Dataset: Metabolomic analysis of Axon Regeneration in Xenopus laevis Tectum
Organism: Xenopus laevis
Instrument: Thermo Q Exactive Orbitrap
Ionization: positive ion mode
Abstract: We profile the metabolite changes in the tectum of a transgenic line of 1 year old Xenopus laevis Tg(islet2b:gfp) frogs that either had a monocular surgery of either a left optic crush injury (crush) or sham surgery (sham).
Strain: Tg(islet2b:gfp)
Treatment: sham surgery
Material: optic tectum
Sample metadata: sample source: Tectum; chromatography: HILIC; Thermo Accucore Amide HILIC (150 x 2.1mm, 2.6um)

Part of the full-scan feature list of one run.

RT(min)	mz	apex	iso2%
2.16	153.138	1.4e5	-
2.16	611.373	1.3e5	-
2.16	370.353	1.3e5	-
2.16	312.216	1.2e5	-
2.16	337.145	1.2e5	-
2.16	196.125	1.1e5	-
2.16	445.334	1.1e5	-
2.16	358.257	1.1e5	-
2.16	656.392	9.8e4	-
2.16	565.360	9.3e4	-
2.16	557.177	8.8e4	-
2.16	604.351	8.0e4	-
2.16	374.340	7.9e4	-
2.16	648.378	7.3e4	-
2.16	273.166	7.1e4	-
2.16	401.308	6.9e4	-
2.18	295.087	9.9e4	-
2.18	217.077	8.2e4	-
2.18	291.215	7.7e4	-
2.19	83.062	2.8e5	-
2.19	83.063	1.1e5	-
2.21	81.044	1.2e5	-
2.21	353.184	6.8e4	-
2.25	86.024	9.4e4	-
2.26	199.001	6.1e5	-
2.26	196.003	5.4e5	-
2.26	122.081	3.5e5	-
2.26	144.982	3.0e5	-
2.26	607.946	2.8e5	-
2.26	79.029	2.3e5	-
2.26	200.996	2.3e5	-
2.26	241.049	2.1e5	-
2.26	215.983	1.5e5	-
2.26	212.985	1.4e5	-
2.26	146.980	1.4e5	-
2.26	240.027	1.3e5	-
2.26	215.125	6.9e4	-
2.31	150.066	9.0e4	-
2.31	150.058	8.6e4	-
2.31	418.270	7.6e4	-
2.35	94.065	4.0e5	-
2.37	180.087	4.8e5	-
2.37	225.145	1.2e5	-
2.37	120.081	8.7e4	-
2.37	196.154	8.2e4	-
2.37	238.200	7.5e4	-
2.37	508.580	7.3e4	-
2.37	115.050	7.1e4	-
2.38	168.076	1.2e5	-
2.40	101.108	9.2e5	-
2.40	144.982	8.0e5	-
2.40	183.149	4.5e5	-
2.40	196.205	3.6e5	-
2.40	326.253	3.4e5	-
2.40	114.128	3.3e5	-
2.40	143.118	3.1e5	-
2.40	127.123	2.6e5	-
2.40	420.330	2.5e5	-
2.40	144.138	2.2e5	-
2.40	157.133	1.4e5	-
2.40	138.091	7.6e4	-
2.42	261.130	8.2e5	-
2.42	607.947	6.2e5	-
2.42	305.156	5.9e5	-
2.42	611.941	5.4e5	-
2.42	217.104	3.8e5	-
2.42	129.102	2.3e5	-
2.42	199.001	2.2e5	-
2.42	616.920	2.2e5	-
2.42	597.925	2.2e5	-
2.42	349.182	2.1e5	-
2.42	215.125	2.0e5	-
2.42	372.258	1.8e5	-
2.42	449.347	1.6e5	-
2.42	115.087	1.5e5	-
2.42	117.102	1.4e5	-
2.42	171.149	1.3e5	-
2.42	203.995	1.3e5	-
2.42	269.214	1.2e5	-
2.42	416.284	1.1e5	-
2.42	393.208	1.1e5	-
2.42	127.086	9.7e4	-
2.42	362.304	9.1e4	-
2.42	186.148	9.1e4	-
2.42	294.226	9.0e4	-
2.42	108.081	8.8e4	-
2.42	131.118	7.8e4	-
2.44	520.331	8.8e5	-
2.44	352.181	8.8e5	-
2.44	123.055	7.4e5	-
2.44	328.138	6.8e5	-
2.44	564.357	6.5e5	-
2.44	251.184	6.3e5	-
2.44	488.356	6.3e5	-
2.44	532.383	6.1e5	-
2.44	271.273	6.1e5	-
2.44	566.343	5.8e5	35
2.44	308.242	5.7e5	-
2.44	313.320	5.5e5	-
2.44	444.330	5.3e5	-
